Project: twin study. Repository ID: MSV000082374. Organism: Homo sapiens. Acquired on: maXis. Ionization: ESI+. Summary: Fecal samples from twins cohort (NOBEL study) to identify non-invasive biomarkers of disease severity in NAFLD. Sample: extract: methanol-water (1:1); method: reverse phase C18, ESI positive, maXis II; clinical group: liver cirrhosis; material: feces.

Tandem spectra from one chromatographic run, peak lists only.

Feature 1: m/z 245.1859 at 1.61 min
86.0957, 999; 115.0877, 100; 116.0435, 88; 131.9712, 88; 158.0986, 97; 214.0863, 179; 217.9483, 91; 219.0171, 100; 225.0668, 118; 226.0648, 94; 229.1276, 91; 236.0436, 127; 236.1207, 109; 245.1866, 686

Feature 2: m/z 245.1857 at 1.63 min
84.0829, 54; 86.0974, 486; 129.1003, 127; 132.1020, 121; 147.1152, 53; 186.0871, 60; 188.0626, 43; 199.0473, 52; 199.1828, 57; 205.0941, 42; 229.1257, 50; 235.0482, 98; 243.1287, 42; 245.1872, 999

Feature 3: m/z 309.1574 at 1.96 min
128.0521, 47; 168.0541, 52; 173.0500, 71; 181.0494, 139; 197.1279, 49; 218.0839, 45; 225.0731, 314; 234.0473, 47; 266.1266, 47; 275.0917, 192; 280.1221, 358; 307.1343, 47; 307.2010, 276; 309.1581, 999

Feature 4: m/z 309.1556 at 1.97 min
84.0809, 72; 168.0507, 76; 173.0522, 100; 181.0478, 88; 203.0861, 76; 225.0749, 73; 274.9809, 64; 275.0845, 121; 280.1223, 644; 292.1264, 66; 307.0905, 74; 307.1635, 133; 307.2027, 260; 309.1584, 999

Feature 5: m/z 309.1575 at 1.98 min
111.0435, 24; 173.0527, 49; 181.0511, 79; 207.0620, 25; 221.1351, 24; 225.0757, 195; 226.0750, 26; 264.1274, 25; 275.0906, 180; 276.0927, 24; 280.1232, 228; 307.1391, 32; 307.1972, 72; 309.1570, 999

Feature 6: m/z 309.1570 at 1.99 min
141.0669, 120; 142.0239, 120; 151.0378, 143; 168.0487, 152; 181.0490, 192; 225.0754, 461; 231.0629, 137; 242.0550, 160; 242.0827, 109; 244.1131, 172; 265.1644, 106; 280.1207, 999; 307.1700, 137; 309.1556, 278

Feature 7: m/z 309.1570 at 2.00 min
116.0692, 21; 129.0255, 32; 173.0500, 31; 181.0490, 97; 225.0725, 178; 226.0779, 40; 274.0528, 25; 275.0914, 178; 276.0975, 28; 280.1216, 300; 293.1111, 22; 307.1288, 37; 307.2030, 60; 309.1560, 999

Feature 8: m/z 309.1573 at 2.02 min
104.1035, 43; 129.0259, 164; 146.0378, 40; 173.0512, 115; 181.0511, 154; 225.0741, 385; 226.0764, 70; 231.0632, 70; 242.0593, 38; 260.0707, 39; 275.0925, 272; 276.0929, 86; 280.1225, 522; 309.1569, 999

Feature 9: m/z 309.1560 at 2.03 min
129.0258, 43; 151.0378, 26; 173.0495, 32; 181.0491, 72; 203.0954, 18; 225.0744, 205; 226.0752, 19; 242.0569, 17; 260.0609, 16; 275.0912, 117; 276.0912, 27; 280.1217, 250; 307.1353, 17; 309.1557, 999

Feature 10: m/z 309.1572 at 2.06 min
129.0254, 233; 145.0455, 210; 151.0400, 250; 173.0507, 132; 174.0299, 134; 181.0466, 460; 216.0394, 210; 220.0332, 183; 225.0747, 648; 260.0718, 180; 275.0909, 999; 276.0939, 342; 280.1206, 873; 309.1573, 993

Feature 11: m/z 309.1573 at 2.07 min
86.0982, 172; 115.0558, 141; 123.0084, 141; 129.0299, 152; 146.0342, 211; 181.0486, 532; 182.0517, 135; 203.0912, 214; 225.0760, 999; 231.0717, 284; 275.0925, 594; 276.0968, 180; 280.1201, 627; 309.1562, 574

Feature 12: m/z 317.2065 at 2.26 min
84.0806, 232; 111.0586, 171; 116.0695, 198; 120.0820, 258; 129.1030, 163; 130.0860, 285; 223.0891, 190; 239.1479, 281; 240.1288, 179; 252.1389, 175; 277.1203, 171; 294.1493, 190; 315.1310, 179; 317.2083, 999

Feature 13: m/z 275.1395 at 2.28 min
84.0476, 150; 98.0626, 129; 120.0796, 159; 125.0262, 193; 126.0524, 129; 154.0510, 124; 161.0655, 124; 170.0847, 159; 175.1255, 150; 178.0905, 141; 213.0672, 163; 214.0900, 232; 258.1645, 129; 275.1390, 999

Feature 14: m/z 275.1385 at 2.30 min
84.0772, 41; 86.0956, 81; 116.0711, 68; 140.0859, 44; 156.0488, 35; 158.1030, 50; 178.0872, 45; 202.1011, 42; 216.1342, 40; 230.0958, 50; 239.8154, 35; 257.1015, 53; 258.1103, 61; 275.1360, 999

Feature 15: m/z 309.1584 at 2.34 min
81.0349, 217; 84.0788, 669; 86.0942, 344; 129.0260, 428; 139.0367, 861; 150.0487, 315; 151.0371, 276; 181.0479, 999; 231.0673, 251; 251.0922, 532; 263.1766, 221; 280.1230, 492; 307.1681, 463; 307.1999, 964

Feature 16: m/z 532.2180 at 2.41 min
194.0727, 16; 231.0662, 42; 237.0932, 16; 250.0611, 22; 265.0873, 25; 275.0895, 35; 293.0802, 22; 297.1156, 25; 327.0835, 23; 342.1091, 35; 473.1442, 999; 474.1476, 198; 475.1485, 39; 532.2182, 803

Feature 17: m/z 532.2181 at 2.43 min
84.0800, 29; 231.0652, 59; 232.0709, 20; 265.0854, 35; 275.0597, 26; 275.0890, 48; 297.1140, 46; 325.1070, 23; 327.0867, 22; 342.1121, 36; 473.1448, 999; 474.1474, 203; 475.1481, 45; 532.2186, 705

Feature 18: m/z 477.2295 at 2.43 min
84.0449, 128; 84.0810, 192; 115.0886, 161; 116.0687, 121; 120.0801, 220; 121.0854, 113; 136.0742, 136; 138.0915, 123; 217.1204, 121; 230.1198, 115; 235.0870, 130; 475.1743, 121; 475.2748, 138; 477.2289, 999

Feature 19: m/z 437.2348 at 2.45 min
84.0785, 97; 107.0482, 72; 113.0715, 97; 120.0803, 135; 123.0458, 167; 167.0801, 100; 179.0906, 92; 181.0706, 87; 181.0976, 72; 183.0844, 87; 221.1071, 94; 434.2107, 94; 435.2253, 132; 437.2371, 999

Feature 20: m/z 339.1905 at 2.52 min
84.0766, 182; 114.0541, 182; 132.0722, 147; 146.0584, 154; 157.0671, 210; 166.0854, 182; 173.1135, 161; 180.1052, 189; 181.0937, 228; 196.0961, 999; 197.1006, 421; 226.1136, 186; 279.1116, 151; 281.1614, 151

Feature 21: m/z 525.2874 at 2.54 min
86.0948, 115; 136.0757, 190; 156.0771, 71; 180.1006, 91; 181.0968, 66; 228.0993, 78; 309.1255, 74; 344.1443, 74; 384.1798, 90; 522.2672, 112; 523.1909, 100; 523.2448, 81; 523.2893, 74; 525.2888, 999

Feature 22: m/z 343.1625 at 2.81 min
123.0434, 70; 165.0691, 99; 180.1029, 47; 188.0669, 55; 188.1639, 65; 195.0921, 42; 198.1112, 43; 217.1294, 42; 256.0898, 45; 268.0974, 56; 270.1183, 51; 282.2062, 45; 299.1363, 54; 343.1642, 999

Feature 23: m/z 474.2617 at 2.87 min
120.0788, 55; 121.0887, 70; 126.0892, 86; 178.0873, 58; 180.1023, 999; 181.1050, 147; 182.0834, 59; 189.0729, 51; 195.1176, 53; 196.0940, 63; 271.1094, 51; 305.1850, 120; 349.1115, 62; 472.2756, 56

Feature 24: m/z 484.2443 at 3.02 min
110.0661, 159; 125.0032, 162; 126.0906, 307; 150.0911, 183; 180.1013, 393; 197.1106, 245; 211.1227, 264; 255.1476, 164; 271.1447, 409; 331.1650, 382; 332.1633, 162; 359.1606, 999; 361.1680, 218; 482.2302, 170

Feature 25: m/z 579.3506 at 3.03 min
180.1021, 221; 224.1340, 139; 299.1749, 312; 300.1830, 428; 314.1648, 132; 329.1833, 222; 394.2138, 144; 422.2398, 799; 423.2499, 150; 424.2596, 419; 545.3106, 165; 547.3265, 999; 548.3284, 211; 579.3489, 162

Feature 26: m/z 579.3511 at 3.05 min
180.1002, 251; 255.1496, 347; 285.1594, 184; 286.1684, 206; 300.1801, 415; 314.1603, 217; 315.1728, 241; 329.1843, 619; 330.1882, 233; 422.2400, 738; 423.2508, 294; 455.2792, 378; 547.3252, 999; 548.3229, 206

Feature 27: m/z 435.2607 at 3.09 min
116.0672, 122; 137.0679, 79; 144.0445, 416; 145.0991, 113; 151.1228, 222; 179.1182, 113; 181.1054, 104; 207.1120, 999; 229.1568, 225; 287.1990, 79; 293.1787, 88; 320.2030, 78; 401.3210, 85; 433.2428, 85

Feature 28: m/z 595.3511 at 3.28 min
126.0920, 166; 166.0864, 142; 180.1012, 999; 211.1222, 233; 285.1573, 179; 286.1622, 174; 301.1485, 196; 303.1703, 278; 304.1674, 211; 345.1792, 600; 346.1812, 243; 470.2592, 179; 593.3401, 325; 595.3474, 592

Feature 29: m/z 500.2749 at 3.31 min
95.0875, 77; 141.0700, 90; 180.1020, 115; 181.0811, 85; 213.1059, 101; 217.0779, 76; 273.1213, 103; 274.1317, 77; 287.1397, 139; 331.1335, 118; 345.1450, 142; 346.1532, 76; 374.1822, 87; 500.2750, 999

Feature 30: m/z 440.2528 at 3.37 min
126.0944, 196; 135.0798, 292; 149.0948, 227; 167.0837, 218; 184.1010, 209; 209.1477, 144; 233.1336, 157; 237.1036, 153; 287.1761, 222; 305.2119, 227; 315.1673, 999; 369.2793, 166; 391.7997, 157; 438.3266, 196
